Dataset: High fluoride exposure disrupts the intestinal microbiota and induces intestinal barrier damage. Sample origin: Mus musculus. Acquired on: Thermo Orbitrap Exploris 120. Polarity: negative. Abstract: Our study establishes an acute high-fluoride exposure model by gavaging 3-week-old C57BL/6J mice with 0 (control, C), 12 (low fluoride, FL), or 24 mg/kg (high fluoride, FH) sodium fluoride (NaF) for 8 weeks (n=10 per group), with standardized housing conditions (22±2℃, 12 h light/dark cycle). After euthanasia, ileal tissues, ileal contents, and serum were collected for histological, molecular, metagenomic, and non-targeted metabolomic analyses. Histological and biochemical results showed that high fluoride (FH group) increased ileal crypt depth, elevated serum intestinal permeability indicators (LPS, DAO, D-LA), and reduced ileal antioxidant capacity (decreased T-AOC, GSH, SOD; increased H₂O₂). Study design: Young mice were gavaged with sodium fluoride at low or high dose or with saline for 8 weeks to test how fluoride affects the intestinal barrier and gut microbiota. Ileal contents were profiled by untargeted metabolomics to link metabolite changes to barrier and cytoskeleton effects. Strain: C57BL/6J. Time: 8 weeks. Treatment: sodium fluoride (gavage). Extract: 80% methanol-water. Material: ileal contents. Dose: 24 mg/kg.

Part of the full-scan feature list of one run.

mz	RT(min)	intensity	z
233.077	0.70	1.5e6	-
427.108	0.70	1.5e6	-
306.057	0.70	1.4e6	-
239.044	0.70	1.3e6	-
321.083	0.70	1.2e6	-
368.076	0.70	1.1e6	-
187.072	0.70	1.1e6	-
191.019	0.70	1.1e6	-
147.049	0.70	9.6e5	-
187.108	0.70	9.3e5	-
355.044	0.70	8.7e5	-
188.056	0.70	7.8e5	-
390.115	0.70	7.7e5	-
244.130	0.70	7.6e5	-
163.061	0.70	7.2e5	-
301.042	0.70	6.9e5	-
441.091	0.70	6.6e5	-
190.072	0.70	6.5e5	-
325.113	0.70	6.3e5	-
116.071	0.70	6.1e5	-
115.003	0.70	5.5e5	-
272.054	0.70	5.4e5	-
272.088	0.70	5.1e5	-
261.072	0.70	5.1e5	-
331.125	0.70	4.9e5	-
314.073	0.70	4.7e5	-
254.043	0.70	4.7e5	-
241.041	0.70	4.7e5	-
242.114	0.70	4.6e5	-
330.130	0.70	4.2e5	-
383.118	0.70	4.0e5	-
221.030	0.70	3.9e5	-
176.056	0.70	3.9e5	-
301.032	0.70	3.6e5	-
207.836	0.70	2.2e6	-
224.979	0.70	1.1e6	-
295.103	0.70	8.3e5	-
389.979	0.70	3.9e5	-
197.820	0.71	4.3e5	-
314.017	0.71	4.0e5	-
158.846	0.71	3.7e5	-
138.921	0.71	4.4e5	-
257.927	0.71	1.1e6	-
94.925	0.72	2.7e6	-
154.062	0.72	7.5e5	-
259.924	0.72	3.9e5	-
221.951	0.72	3.0e6	-
238.025	0.72	8.7e5	-
437.041	0.72	7.4e5	-
279.909	0.72	6.1e5	-
252.018	0.72	4.5e5	-
80.917	0.73	4.4e5	-
295.983	0.73	4.3e5	-
96.922	0.73	4.2e5	-
180.066	0.73	8.5e5	-
404.104	0.73	6.9e5	-
265.041	0.73	6.7e5	-
102.957	0.74	1.1e6	-
204.004	0.74	1.1e6	-
728.209	0.74	3.6e5	-
104.954	0.75	4.8e5	-
263.044	0.75	1.9e6	-
189.858	0.76	8.2e5	-
566.157	0.76	5.9e5	-
208.985	0.76	4.9e5	-
273.072	0.76	4.3e5	-
288.876	0.76	4.0e5	-
128.035	0.76	2.0e6	1
187.861	0.76	1.4e6	-
290.873	0.76	3.9e5	-
607.125	0.77	6.6e5	-
213.889	0.77	1.2e6	-
215.886	0.78	7.3e5	-
769.178	0.78	4.9e5	-
160.061	0.79	5.0e5	-
461.151	0.79	5.2e5	-
756.249	0.79	4.2e5	1
343.124	0.79	4.2e5	-
146.983	0.79	1.4e6	-
445.155	0.79	9.1e5	1
148.980	0.79	4.3e5	-
593.193	0.80	2.4e6	1
201.038	0.80	2.3e6	-
329.011	0.80	2.1e6	1
431.140	0.80	1.9e6	-
271.103	0.80	1.4e6	1
178.920	0.80	5.4e5	-
755.245	0.80	1.1e6	-
157.012	0.81	1.2e6	-
236.021	0.81	9.4e5	-
231.941	0.82	3.9e5	-
402.133	0.82	3.8e5	1
87.009	0.84	3.0e6	-
287.985	0.84	8.3e5	-
399.045	0.84	2.5e6	-
96.960	0.84	1.9e6	-
191.994	0.84	3.9e5	-
341.894	0.86	5.3e5	-
617.154	0.86	5.1e5	-
339.897	0.86	4.9e5	-
303.920	0.86	3.7e5	-
112.985	0.86	1.4e6	-
101.024	0.86	1.1e6	-
155.010	0.86	3.7e5	-
235.926	0.89	8.5e5	-
540.053	0.89	4.9e5	1
241.002	0.90	7.5e5	-
224.023	0.90	5.2e5	-
459.135	0.90	4.4e5	1
190.928	0.91	9.5e5	-
146.938	0.91	4.0e5	-
254.981	0.92	1.1e6	-
75.009	0.92	2.1e6	-
192.899	0.92	3.6e5	-
126.953	0.93	1.3e6	-
607.172	0.93	8.1e5	1
503.161	0.93	7.1e5	1
262.002	0.93	9.5e5	1
288.083	0.93	8.3e5	-
601.128	0.93	7.8e5	1
203.067	0.94	2.0e6	1
242.078	0.94	1.4e6	-
150.042	0.94	8.2e5	-
519.156	0.94	7.4e5	1
281.985	0.94	6.3e5	-
278.054	0.94	5.4e5	-
841.264	0.94	4.0e5	2
593.193	0.94	2.1e6	1
236.077	0.94	7.0e5	-
306.028	0.94	4.4e5	-
295.060	0.94	1.6e6	-
217.083	0.94	1.4e6	-
271.031	0.94	1.3e6	-
591.177	0.94	1.3e6	1
605.193	0.94	1.0e6	1
332.109	0.94	8.3e5	-
665.213	0.94	8.3e5	1
431.140	0.94	7.8e5	-
400.048	0.94	6.5e5	-
262.025	0.94	6.4e5	-
187.108	0.94	6.2e5	-
305.019	0.94	4.8e5	-
271.103	0.94	4.4e5	-
464.050	0.94	4.1e5	-
763.180	0.94	4.0e5	-
581.149	0.94	3.8e5	-
445.155	0.94	3.8e5	-
271.990	0.95	2.6e6	-
755.245	0.95	2.2e6	1
173.009	0.95	2.0e6	-
833.241	0.95	1.9e6	1
873.272	0.95	1.8e6	1
337.078	0.95	1.5e6	-
322.046	0.95	1.2e6	-
374.077	0.95	1.1e6	-
231.062	0.95	1.0e6	-
231.098	0.95	9.9e5	-
723.219	0.95	9.6e5	1
301.997	0.95	9.4e5	-
261.072	0.95	9.0e5	-
234.007	0.95	8.8e5	-
145.014	0.95	8.5e5	-
158.046	0.95	8.4e5	-
595.137	0.95	8.2e5	-
216.051	0.95	7.9e5	-
671.188	0.95	7.8e5	-
209.012	0.95	7.7e5	-
229.083	0.95	7.3e5	-
444.136	0.95	6.6e5	-
316.114	0.95	6.5e5	-
237.061	0.95	6.5e5	-
221.012	0.95	6.1e5	-
111.009	0.95	6.1e5	-
272.088	0.95	6.0e5	-
635.203	0.95	5.9e5	-
124.015	0.95	5.5e5	-
855.261	0.95	5.5e5	-
163.061	0.95	5.4e5	-
311.098	0.95	5.4e5	-
827.266	0.95	5.3e5	-
239.022	0.95	5.3e5	-
236.023	0.95	5.3e5	-
265.056	0.95	5.2e5	-
168.018	0.95	5.2e5	-
329.110	0.95	5.0e5	-
147.030	0.95	4.9e5	-
353.072	0.95	4.8e5	-
619.172	0.95	4.7e5	1
237.055	0.95	4.6e5	-
306.935	0.95	4.5e5	-
302.135	0.95	4.4e5	-
256.093	0.95	4.2e5	-
185.056	0.95	4.2e5	-
713.191	0.95	4.2e5	-
307.060	0.95	4.2e5	-
252.018	0.95	4.1e5	-
210.007	0.95	4.1e5	-
429.125	0.95	4.1e5	-
863.242	0.95	3.9e5	-
343.124	0.95	3.8e5	-
371.119	0.95	3.7e5	-
419.142	0.95	3.7e5	-
309.082	0.95	3.7e5	-
411.090	0.95	3.3e6	1
197.990	0.95	3.2e6	-
187.042	0.95	2.6e6	-
458.115	0.95	2.5e6	-
427.108	0.95	2.5e6	1
195.033	0.95	2.0e6	-
204.087	0.95	1.8e6	-
264.988	0.95	1.8e6	-
151.026	0.95	1.7e6	-
245.114	0.95	1.7e6	-
203.019	0.95	1.6e6	-
231.967	0.95	1.4e6	-
180.033	0.95	1.4e6	-
450.118	0.95	1.2e6	-
794.256	0.95	1.2e6	1
218.067	0.95	1.1e6	-
174.040	0.95	1.1e6	-
296.063	0.95	9.7e5	-
217.119	0.95	8.9e5	-
249.007	0.95	8.3e5	-
116.035	0.95	7.8e5	-
292.035	0.95	7.6e5	-
122.025	0.95	7.5e5	-
187.072	0.95	7.4e5	-
186.045	0.95	7.2e5	-
451.120	0.95	7.1e5	-
322.114	0.95	6.9e5	-
190.072	0.95	6.7e5	-
495.146	0.95	6.7e5	-
236.060	0.95	6.6e5	-
278.124	0.95	6.5e5	-
956.309	0.95	6.5e5	-
257.052	0.95	6.4e5	-
383.119	0.95	5.8e5	-
216.099	0.95	5.7e5	-
518.137	0.95	5.7e5	-
219.051	0.95	5.7e5	-
603.176	0.95	5.7e5	-
917.298	0.95	5.5e5	-
589.161	0.95	5.4e5	-
299.037	0.95	5.3e5	-
330.130	0.95	5.2e5	-
357.085	0.95	5.0e5	-
459.046	0.95	5.0e5	-
632.203	0.95	5.0e5	-
325.113	0.95	4.8e5	-
384.093	0.95	4.6e5	-
244.130	0.95	4.6e5	-
253.038	0.95	4.5e5	-
363.060	0.95	4.5e5	-
210.044	0.95	4.3e5	-
845.238	0.95	4.3e5	-
432.125	0.95	4.3e5	-
334.035	0.95	4.0e5	-
490.142	0.95	4.0e5	-
390.114	0.95	3.8e5	-
194.012	0.95	3.8e5	-
299.001	0.95	3.6e5	-
304.934	0.95	3.6e5	-
275.088	0.96	1.7e6	-
347.072	0.96	1.4e6	1
534.156	0.96	1.2e6	-
186.040	0.96	1.1e6	-
247.093	0.96	9.0e5	-
200.056	0.96	6.6e5	-
368.076	0.96	5.7e5	-
177.077	0.96	5.3e5	-
148.043	0.96	5.0e5	-
208.045	0.96	5.0e5	-
183.016	0.96	4.9e5	-
402.114	0.96	4.7e5	-
176.056	0.96	4.3e5	-
220.082	0.96	4.1e5	-
439.101	0.96	4.0e5	-
72.993	0.96	3.9e5	-
403.146	0.96	3.9e5	-
260.077	0.96	3.8e5	-
430.157	0.96	3.7e5	-
201.038	0.96	1.5e6	-
217.035	0.96	8.9e5	-
294.065	0.96	7.0e5	-
270.091	0.96	6.8e5	-
240.049	0.96	6.8e5	-
202.072	0.96	5.4e5	-
257.077	0.96	4.9e5	-
515.124	0.96	3.8e5	-
306.057	0.97	1.7e6	-
308.099	0.97	1.0e6	-
232.975	0.97	9.7e5	-
341.028	0.97	7.7e5	-
321.075	0.97	5.4e5	-
328.089	0.97	5.0e5	-
172.061	0.97	4.0e5	-
404.130	0.97	2.1e6	1
188.949	0.97	8.2e5	-
133.050	0.97	4.9e5	-
182.045	0.97	4.6e5	-
160.842	0.98	6.1e5	-
162.839	0.98	6.0e5	-
159.030	0.98	6.0e5	-
356.120	0.98	4.9e5	-
302.065	0.99	6.8e5	-
286.104	1.00	5.2e5	-
274.104	1.00	1.0e6	1
248.054	1.00	8.3e5	1
447.162	1.00	8.0e5	1
245.077	1.00	8.0e5	-
424.135	1.00	5.5e5	1
238.025	1.00	4.2e5	-
461.064	1.01	2.2e6	1
323.098	1.01	1.8e6	1
451.036	1.01	1.6e6	1
325.996	1.01	1.5e6	1
360.129	1.01	8.5e5	-
399.096	1.01	5.2e5	-
776.198	1.01	4.9e5	1
641.130	1.01	3.8e5	1
373.136	1.01	9.0e5	1
375.151	1.01	6.8e5	1
542.214	1.01	6.4e5	1
163.040	1.01	5.0e5	-
506.062	1.01	4.6e5	1
216.043	1.01	4.1e5	-
229.083	1.01	3.9e5	-
371.156	1.01	3.7e5	-
245.114	1.02	1.9e6	1
325.114	1.02	6.5e5	-
231.135	1.02	1.3e6	1
203.103	1.03	1.1e6	1
495.183	1.03	4.2e5	-
189.040	1.03	9.4e5	1
297.021	1.03	9.2e5	-
257.077	1.04	1.2e6	1
541.159	1.04	7.3e5	1
264.018	1.04	6.2e5	-
222.044	1.04	6.2e5	-
258.145	1.04	5.7e5	-
371.022	1.04	4.4e5	-
174.077	1.04	4.4e5	-
146.938	1.04	4.0e5	-
235.926	1.04	6.0e5	-
309.109	1.05	1.0e6	-
190.928	1.05	9.3e5	-
267.073	1.05	8.0e5	-
408.140	1.05	7.2e5	-
255.054	1.05	4.1e5	-
260.023	1.05	6.8e5	-
302.099	1.06	1.2e6	-
325.034	1.06	1.1e6	-
357.141	1.06	4.0e5	-
402.115	1.06	3.9e5	1
115.003	1.06	1.3e6	-
274.140	1.06	1.1e6	1
187.108	1.06	1.1e6	-
255.995	1.06	9.0e5	-
230.067	1.06	8.4e5	-
292.103	1.06	8.3e5	1
376.135	1.06	8.1e5	1
411.085	1.06	7.4e5	1
331.078	1.06	6.3e5	-
261.109	1.06	4.7e5	-
356.109	1.06	4.7e5	-
248.023	1.07	9.8e5	1
204.087	1.07	8.5e5	-
393.097	1.07	6.2e5	-
158.942	1.07	5.8e5	-
343.078	1.07	4.2e5	1
278.033	1.07	4.1e5	-
323.098	1.07	3.3e6	1
335.091	1.07	2.2e6	1
426.064	1.07	1.1e6	-
414.115	1.07	1.1e6	1
447.163	1.07	8.6e5	1
341.011	1.07	5.8e5	-
401.167	1.07	5.5e5	-
223.028	1.07	5.2e5	-
244.130	1.07	4.6e5	-
173.093	1.08	2.8e6	1
358.125	1.08	2.4e6	1
218.067	1.08	1.5e6	1
165.022	1.08	7.8e5	-
494.163	1.08	7.6e5	1
222.040	1.08	7.4e5	-
497.108	1.08	6.9e5	1
344.098	1.08	6.5e5	-
99.009	1.08	5.8e5	-
183.033	1.08	3.8e5	-
356.120	1.08	2.1e6	1
217.119	1.08	2.0e6	1
312.094	1.08	1.7e6	1
384.115	1.08	1.7e6	1
73.029	1.08	1.3e6	-
569.162	1.08	1.3e6	1
186.040	1.08	9.2e5	-
440.189	1.08	7.3e5	-
334.077	1.08	5.9e5	-
631.153	1.08	5.2e5	-
